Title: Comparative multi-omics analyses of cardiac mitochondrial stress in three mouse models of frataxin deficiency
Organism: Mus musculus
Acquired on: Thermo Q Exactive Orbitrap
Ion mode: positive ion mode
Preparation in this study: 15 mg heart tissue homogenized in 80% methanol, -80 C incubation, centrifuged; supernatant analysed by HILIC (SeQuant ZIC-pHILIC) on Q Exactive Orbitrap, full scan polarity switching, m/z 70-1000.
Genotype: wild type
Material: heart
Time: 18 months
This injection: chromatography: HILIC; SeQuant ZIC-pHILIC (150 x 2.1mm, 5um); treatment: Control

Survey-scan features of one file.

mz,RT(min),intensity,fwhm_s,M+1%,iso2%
112.087,12.54,8.2e5,14,5,-
205.118,12.54,8.0e5,10,9,-
247.093,12.62,3.6e6,17,10,1
349.054,12.62,1.5e6,12,10,2
204.086,12.62,1.2e6,5,7,-
132.076,12.66,4.2e8,4,4,-
126.022,12.66,1.0e8,4,-,-
162.112,12.66,4.8e7,4,7,-
147.076,12.66,2.9e7,4,5,-
204.122,12.66,2.4e7,4,-,-
148.060,12.66,1.6e7,5,5,1
160.133,12.66,1.4e7,4,-,-
229.154,12.66,1.4e7,4,-,-
130.050,12.66,1.1e7,5,5,-
118.086,12.66,8.7e6,5,5,-
114.066,12.66,7.5e6,5,5,8
90.055,12.66,5.5e6,5,-,-
104.107,12.66,4.5e6,4,-,-
133.073,12.66,4.2e6,4,-,-
348.069,12.66,2.4e6,5,9,-
258.109,12.66,2.0e6,4,-,-
146.117,12.66,1.4e6,4,-,-
137.046,12.66,1.3e6,9,8,-
212.043,12.66,1.3e6,5,5,-
173.021,12.66,1.1e6,5,-,-
664.115,12.66,9.9e5,4,-,-
134.044,12.66,6.7e5,5,-,-
154.058,12.66,6.3e5,6,-,-
268.103,12.66,5.7e5,4,-,-
176.102,12.66,4.9e5,6,-,-
416.860,12.70,5.4e5,11,-,-
81.045,12.74,8.5e5,44,-,-
144.982,12.74,5.3e5,42,5,50
192.032,12.74,5.3e5,9,7,5
278.063,12.78,5.8e5,20,7,-
203.150,12.81,1.6e6,19,9,-
291.129,12.83,5.7e5,11,10,-
132.077,12.85,1.3e8,5,0,-
162.112,12.85,8.5e6,5,8,-
126.022,12.85,6.2e6,5,-,-
